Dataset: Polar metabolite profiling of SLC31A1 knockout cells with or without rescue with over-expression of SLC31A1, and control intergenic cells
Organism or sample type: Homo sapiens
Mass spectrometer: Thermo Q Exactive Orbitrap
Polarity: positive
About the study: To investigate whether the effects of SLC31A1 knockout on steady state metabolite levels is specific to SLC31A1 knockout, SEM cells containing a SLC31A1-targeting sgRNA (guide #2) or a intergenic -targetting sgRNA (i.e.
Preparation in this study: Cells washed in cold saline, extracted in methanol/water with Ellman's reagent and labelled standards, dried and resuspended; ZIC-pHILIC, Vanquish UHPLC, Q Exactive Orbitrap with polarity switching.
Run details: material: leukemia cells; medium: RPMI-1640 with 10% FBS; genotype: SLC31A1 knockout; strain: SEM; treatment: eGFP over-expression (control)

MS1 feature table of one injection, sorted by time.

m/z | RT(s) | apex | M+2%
229.093 | 129 | 9.2e5 | -
547.258 | 129 | 9.1e5 | -
261.120 | 129 | 8.7e5 | -
242.088 | 129 | 8.7e5 | -
186.099 | 129 | 8.3e5 | -
258.170 | 129 | 6.9e5 | -
441.182 | 131 | 3.0e6 | -
303.141 | 131 | 2.9e6 | -
429.196 | 131 | 2.4e6 | -
335.167 | 131 | 2.3e6 | -
239.140 | 131 | 2.1e6 | -
599.262 | 131 | 1.7e6 | -
343.146 | 131 | 1.7e6 | -
461.222 | 131 | 1.7e6 | -
397.169 | 131 | 1.6e6 | -
212.100 | 131 | 1.5e6 | -
284.133 | 131 | 1.2e6 | -
466.274 | 131 | 1.1e6 | -
290.196 | 131 | 8.9e5 | -
365.009 | 131 | 8.7e5 | -
577.280 | 131 | 8.7e5 | -
287.233 | 131 | 8.3e5 | -
513.231 | 131 | 8.3e5 | -
228.109 | 131 | 7.7e5 | -
459.171 | 131 | 7.1e5 | -
493.248 | 131 | 6.1e5 | -
128.107 | 131 | 5.5e5 | -
587.263 | 133 | 1.1e6 | -
174.149 | 133 | 1.1e6 | -
513.212 | 133 | 1.0e6 | -
377.189 | 133 | 1.0e6 | -
369.352 | 133 | 9.8e5 | -
187.144 | 133 | 9.8e5 | -
429.182 | 133 | 9.7e5 | -
149.023 | 133 | 7.2e5 | -
123.040 | 133 | 5.8e5 | -
355.134 | 133 | 5.4e5 | -
186.112 | 133 | 4.9e5 | -
775.641 | 133 | 4.9e5 | -
368.166 | 133 | 4.2e5 | -
432.040 | 133 | 3.8e5 | -
167.107 | 134 | 4.6e5 | -
241.154 | 134 | 4.2e5 | -
196.097 | 136 | 1.1e6 | -
152.047 | 136 | 5.5e5 | -
194.085 | 136 | 3.7e5 | -
184.060 | 137 | 1.6e6 | -
312.010 | 137 | 7.4e5 | -
169.133 | 137 | 5.1e5 | -
239.066 | 137 | 5.0e5 | -
212.149 | 139 | 2.6e6 | -
217.104 | 139 | 1.7e6 | -
132.102 | 139 | 1.7e6 | -
280.038 | 139 | 1.4e6 | -
177.112 | 139 | 1.1e6 | -
313.967 | 139 | 4.7e5 | -
314.181 | 139 | 3.7e5 | -
195.132 | 139 | 3.0e5 | -
240.180 | 141 | 2.3e6 | -
74.096 | 141 | 2.1e6 | -
193.108 | 141 | 1.3e6 | -
260.186 | 141 | 1.1e6 | -
139.123 | 141 | 9.7e5 | -
125.107 | 141 | 9.0e5 | -
153.102 | 141 | 6.4e5 | -
272.185 | 141 | 4.3e5 | -
411.171 | 141 | 4.3e5 | -
197.092 | 141 | 4.1e5 | -
129.102 | 141 | 4.0e5 | -
174.112 | 142 | 7.0e5 | -
173.128 | 142 | 7.0e5 | -
788.675 | 142 | 3.9e5 | -
133.086 | 144 | 1.2e6 | -
139.086 | 144 | 9.9e5 | -
200.201 | 144 | 6.5e5 | -
214.108 | 144 | 3.9e5 | -
233.103 | 144 | 3.7e5 | -
605.550 | 144 | 2.3e5 | -
97.076 | 145 | 2.6e6 | -
102.066 | 145 | 2.0e6 | -
255.106 | 145 | 1.7e6 | -
170.092 | 145 | 1.3e6 | -
141.077 | 145 | 1.0e6 | -
149.092 | 145 | 6.8e5 | -
103.050 | 145 | 6.3e5 | -
143.093 | 145 | 5.7e5 | -
117.102 | 145 | 5.0e5 | -
308.070 | 145 | 4.5e5 | -
151.073 | 145 | 4.4e5 | -
132.077 | 145 | 3.8e5 | -
271.080 | 145 | 3.7e5 | -
194.150 | 145 | 2.6e5 | -
278.182 | 147 | 5.3e5 | -
199.071 | 147 | 2.6e5 | -
171.074 | 149 | 1.1e6 | -
483.204 | 149 | 1.0e6 | -
360.362 | 149 | 7.0e5 | -
97.040 | 149 | 6.8e5 | -
266.182 | 149 | 5.1e5 | -
273.117 | 149 | 4.9e5 | -
202.216 | 149 | 4.8e5 | -
121.076 | 149 | 3.2e5 | -
804.611 | 149 | 3.2e5 | -
124.076 | 150 | 1.1e6 | -
343.113 | 150 | 7.9e5 | -
172.097 | 150 | 6.7e5 | -
183.076 | 150 | 6.2e5 | -
218.125 | 150 | 4.1e5 | -
258.130 | 150 | 3.2e5 | -
181.026 | 152 | 1.1e6 | -
198.052 | 152 | 3.1e5 | -
222.052 | 152 | 3.0e5 | -
168.065 | 152 | 2.9e5 | -
757.557 | 152 | 2.8e5 | -
138.091 | 155 | 1.2e6 | -
350.215 | 155 | 1.1e6 | -
112.112 | 155 | 3.6e5 | -
274.134 | 155 | 2.8e5 | -
111.080 | 155 | 2.5e5 | -
241.091 | 157 | 3.1e6 | -
345.163 | 157 | 2.0e6 | -
259.080 | 157 | 1.5e6 | -
173.078 | 157 | 1.1e6 | -
175.082 | 157 | 8.0e5 | -
328.143 | 157 | 7.5e5 | -
555.236 | 157 | 6.5e5 | -
202.144 | 157 | 3.9e5 | -
188.086 | 157 | 3.9e5 | -
112.056 | 157 | 2.9e5 | -
205.093 | 157 | 2.8e5 | -
219.109 | 158 | 2.0e6 | -
145.072 | 158 | 8.1e5 | -
113.034 | 158 | 6.1e5 | -
110.060 | 158 | 4.9e5 | -
242.108 | 158 | 4.4e5 | -
776.580 | 158 | 3.7e5 | -
175.086 | 158 | 3.5e5 | -
128.045 | 158 | 3.1e5 | -
269.099 | 158 | 3.1e5 | -
271.101 | 158 | 3.0e5 | -
95.024 | 158 | 2.7e5 | -
127.050 | 160 | 3.0e6 | -
107.060 | 160 | 4.8e5 | -
196.154 | 160 | 2.7e5 | -
89.060 | 161 | 2.0e6 | -
116.016 | 161 | 5.3e5 | -
165.048 | 161 | 4.1e5 | -
356.037 | 163 | 2.5e5 | -
208.016 | 165 | 1.2e6 | -
168.138 | 165 | 5.6e5 | -
210.013 | 165 | 3.7e5 | -
298.097 | 166 | 2.4e6 | -
397.156 | 166 | 1.7e6 | -
471.204 | 166 | 1.5e6 | -
115.032 | 166 | 8.1e5 | -
185.128 | 166 | 7.3e5 | -
242.222 | 166 | 6.9e5 | -
325.123 | 166 | 5.6e5 | -
183.088 | 166 | 5.0e5 | -
199.108 | 166 | 4.8e5 | -
253.191 | 166 | 4.5e5 | -
331.113 | 166 | 4.2e5 | -
109.101 | 166 | 3.5e5 | -
437.047 | 166 | 2.8e5 | -
205.097 | 166 | 2.7e5 | -
346.167 | 166 | 2.4e5 | -
153.113 | 168 | 1.9e6 | -
115.050 | 168 | 1.8e6 | -
128.118 | 168 | 1.8e6 | -
293.157 | 168 | 1.5e6 | -
158.056 | 168 | 9.9e5 | -
291.141 | 168 | 9.7e5 | -
178.109 | 168 | 9.1e5 | -
157.170 | 168 | 7.6e5 | -
172.072 | 168 | 6.8e5 | -
309.065 | 168 | 5.9e5 | -
200.078 | 168 | 5.6e5 | -
342.021 | 168 | 5.0e5 | -
415.145 | 168 | 3.9e5 | -
155.107 | 168 | 3.2e5 | -
284.331 | 168 | 2.9e5 | -
120.056 | 168 | 2.8e5 | -
257.065 | 168 | 2.5e5 | -
131.081 | 169 | 1.4e6 | -
140.034 | 169 | 4.8e5 | -
192.077 | 169 | 4.5e5 | -
294.054 | 171 | 2.8e6 | -
313.137 | 171 | 2.6e6 | -
159.088 | 171 | 1.1e6 | -
297.995 | 171 | 5.7e5 | -
159.113 | 171 | 2.9e5 | -
415.180 | 171 | 2.8e5 | -
96.044 | 173 | 2.5e6 | -
523.210 | 173 | 6.0e5 | -
395.140 | 173 | 3.8e5 | -
422.247 | 173 | 3.4e5 | -
136.100 | 173 | 3.1e5 | -
365.189 | 173 | 2.9e5 | -
336.326 | 173 | 2.7e5 | -
472.207 | 173 | 2.6e5 | -
514.932 | 173 | 2.3e5 | -
108.068 | 174 | 4.5e5 | -
568.992 | 174 | 3.4e5 | -
115.095 | 174 | 3.3e5 | -
366.075 | 174 | 2.8e5 | -
193.133 | 174 | 2.6e5 | -
155.075 | 176 | 3.4e5 | -
243.120 | 176 | 3.3e5 | -
239.075 | 176 | 3.0e5 | -
431.037 | 177 | 2.1e6 | -
261.130 | 177 | 1.6e6 | -
284.197 | 177 | 4.9e5 | -
284.934 | 177 | 4.1e5 | -
143.045 | 177 | 3.8e5 | -
354.075 | 177 | 3.6e5 | -
240.142 | 177 | 2.4e5 | -
268.960 | 179 | 1.7e6 | -
307.038 | 179 | 7.6e5 | -
229.155 | 179 | 7.0e5 | -
217.093 | 179 | 6.3e5 | -
125.034 | 179 | 4.0e5 | -
543.237 | 179 | 3.7e5 | -
155.088 | 179 | 3.1e5 | -
329.097 | 179 | 2.6e5 | -
155.076 | 179 | 2.6e5 | -
189.123 | 179 | 2.3e5 | -
102.055 | 181 | 7.6e5 | -
324.084 | 181 | 6.8e5 | -
146.117 | 181 | 5.7e5 | -
127.032 | 181 | 5.6e5 | -
284.110 | 181 | 4.9e5 | -
469.188 | 181 | 3.9e5 | -
200.164 | 181 | 3.3e5 | -
83.063 | 181 | 3.2e5 | -
623.249 | 181 | 2.5e5 | -
313.176 | 181 | 2.3e5 | -
541.236 | 181 | 2.3e5 | -
125.082 | 182 | 3.1e6 | -
111.092 | 182 | 3.1e6 | -
170.092 | 182 | 2.9e6 | -
152.082 | 182 | 2.9e6 | -
313.123 | 182 | 2.9e6 | -
117.066 | 182 | 2.8e6 | -
155.092 | 182 | 2.8e6 | -
126.102 | 182 | 2.6e6 | -
163.098 | 182 | 2.4e6 | -
139.098 | 182 | 2.3e6 | -
128.082 | 182 | 2.3e6 | -
179.093 | 182 | 2.3e6 | -
115.087 | 182 | 2.2e6 | -
156.076 | 182 | 2.2e6 | -
193.108 | 182 | 2.1e6 | -
149.082 | 182 | 2.0e6 | -
87.092 | 182 | 2.0e6 | -
104.107 | 182 | 2.0e6 | -
169.108 | 182 | 1.8e6 | -
204.159 | 182 | 1.8e6 | -
190.107 | 182 | 1.8e6 | -
131.081 | 182 | 1.8e6 | -
138.066 | 182 | 1.7e6 | -
138.102 | 182 | 1.7e6 | -
181.108 | 182 | 1.6e6 | -
165.113 | 182 | 1.6e6 | -
142.097 | 182 | 1.5e6 | -
123.066 | 182 | 1.5e6 | -
99.092 | 182 | 1.5e6 | -
186.149 | 182 | 1.5e6 | -
128.118 | 182 | 1.5e6 | -
194.104 | 182 | 1.4e6 | -
175.098 | 182 | 1.4e6 | -
168.113 | 182 | 1.4e6 | -
197.103 | 182 | 1.4e6 | -
153.113 | 182 | 1.4e6 | -
141.077 | 182 | 1.4e6 | -
164.082 | 182 | 1.4e6 | -
165.077 | 182 | 1.4e6 | -
87.055 | 182 | 1.4e6 | -
150.102 | 182 | 1.4e6 | -
209.103 | 182 | 1.4e6 | -
130.097 | 182 | 1.3e6 | -
180.077 | 182 | 1.3e6 | -
88.076 | 182 | 1.3e6 | -
182.092 | 182 | 1.3e6 | -
89.071 | 182 | 1.3e6 | -
116.082 | 182 | 1.2e6 | -
178.109 | 182 | 1.2e6 | -
208.119 | 182 | 1.2e6 | -
145.043 | 182 | 1.2e6 | -
164.093 | 182 | 1.2e6 | -
220.119 | 182 | 1.2e6 | -
184.108 | 182 | 1.1e6 | -
109.076 | 182 | 1.1e6 | -
202.109 | 182 | 1.1e6 | -
207.124 | 182 | 1.1e6 | -
387.171 | 182 | 1.1e6 | -
206.104 | 182 | 1.1e6 | -
205.108 | 182 | 1.1e6 | -
176.093 | 182 | 1.1e6 | -
153.077 | 182 | 1.1e6 | -
142.061 | 182 | 1.0e6 | -
158.092 | 182 | 1.0e6 | -
201.087 | 182 | 1.0e6 | -
148.087 | 182 | 1.0e6 | -
178.097 | 182 | 1.0e6 | -
195.088 | 182 | 1.0e6 | -
169.097 | 182 | 9.9e5 | -
139.050 | 182 | 9.9e5 | -
196.108 | 182 | 9.7e5 | -
168.077 | 182 | 9.7e5 | -
183.088 | 182 | 9.7e5 | -
129.066 | 182 | 9.6e5 | -
232.119 | 182 | 9.4e5 | -
211.119 | 182 | 9.3e5 | -
192.124 | 182 | 9.2e5 | -
177.113 | 182 | 9.0e5 | -
75.055 | 182 | 8.8e5 | -
113.107 | 182 | 8.6e5 | -
217.119 | 182 | 8.5e5 | -
227.066 | 182 | 8.5e5 | -
171.088 | 182 | 8.4e5 | -
218.104 | 182 | 8.3e5 | -
223.119 | 182 | 8.2e5 | -
86.060 | 182 | 8.1e5 | -
161.082 | 182 | 7.8e5 | -
144.113 | 182 | 7.8e5 | -
235.119 | 182 | 7.7e5 | -
188.093 | 182 | 7.5e5 | -
236.114 | 182 | 7.3e5 | -
183.124 | 182 | 7.3e5 | -
129.102 | 182 | 7.2e5 | -
146.092 | 182 | 7.2e5 | -
189.113 | 182 | 7.1e5 | -
185.103 | 182 | 7.1e5 | -
134.071 | 182 | 7.0e5 | -
194.092 | 182 | 6.9e5 | -
124.050 | 182 | 6.6e5 | -
156.113 | 182 | 6.6e5 | -
203.183 | 182 | 6.6e5 | -
180.113 | 182 | 6.5e5 | -
130.061 | 182 | 6.0e5 | -
245.114 | 182 | 6.0e5 | -
216.124 | 182 | 5.7e5 | -
219.124 | 182 | 5.6e5 | -
187.098 | 182 | 5.6e5 | -
212.103 | 182 | 5.3e5 | -
199.119 | 182 | 5.3e5 | -
198.087 | 182 | 5.3e5 | -
247.130 | 182 | 5.0e5 | -
113.082 | 182 | 4.9e5 | -
159.121 | 182 | 4.9e5 | -
243.134 | 182 | 4.8e5 | -
227.103 | 182 | 4.7e5 | -
217.108 | 182 | 4.7e5 | -
204.087 | 182 | 4.7e5 | -
214.108 | 182 | 4.5e5 | -
352.060 | 182 | 4.4e5 | -
123.092 | 182 | 4.2e5 | -
190.098 | 182 | 4.1e5 | -
215.114 | 182 | 4.1e5 | -
222.135 | 182 | 4.0e5 | -
244.119 | 182 | 3.8e5 | -
230.140 | 182 | 3.8e5 | -
176.082 | 182 | 3.7e5 | -
224.103 | 182 | 3.6e5 | -
208.108 | 182 | 3.5e5 | -
187.144 | 182 | 3.4e5 | -
210.099 | 182 | 3.4e5 | -
84.044 | 182 | 3.2e5 | -
153.102 | 182 | 3.2e5 | -
134.081 | 182 | 3.1e5 | -
186.160 | 182 | 2.9e5 | -
135.055 | 182 | 2.9e5 | -
243.098 | 182 | 2.7e5 | -
131.118 | 182 | 2.7e5 | -
242.175 | 182 | 2.6e5 | -
310.049 | 184 | 1.6e6 | -
259.115 | 184 | 1.3e6 | -
349.110 | 184 | 9.0e5 | -
101.017 | 184 | 6.6e5 | -
314.181 | 184 | 4.1e5 | -
261.121 | 184 | 3.7e5 | -
431.385 | 184 | 3.0e5 | -
761.994 | 184 | 2.9e5 | -
243.983 | 184 | 2.7e5 | -
513.229 | 184 | 2.6e5 | -
595.242 | 184 | 2.4e5 | -
385.169 | 185 | 9.7e5 | -
194.118 | 185 | 6.2e5 | -
248.078 | 185 | 5.0e5 | -
125.017 | 185 | 4.2e5 | -
263.096 | 185 | 3.8e5 | -
212.055 | 185 | 3.2e5 | -
244.992 | 185 | 2.6e5 | -
142.043 | 187 | 2.7e5 | -
218.081 | 187 | 2.3e5 | -
90.055 | 189 | 5.3e5 | -
154.043 | 189 | 4.9e5 | -
245.099 | 189 | 3.4e5 | -
103.955 | 189 | 2.3e5 | -
104.071 | 190 | 2.9e6 | -
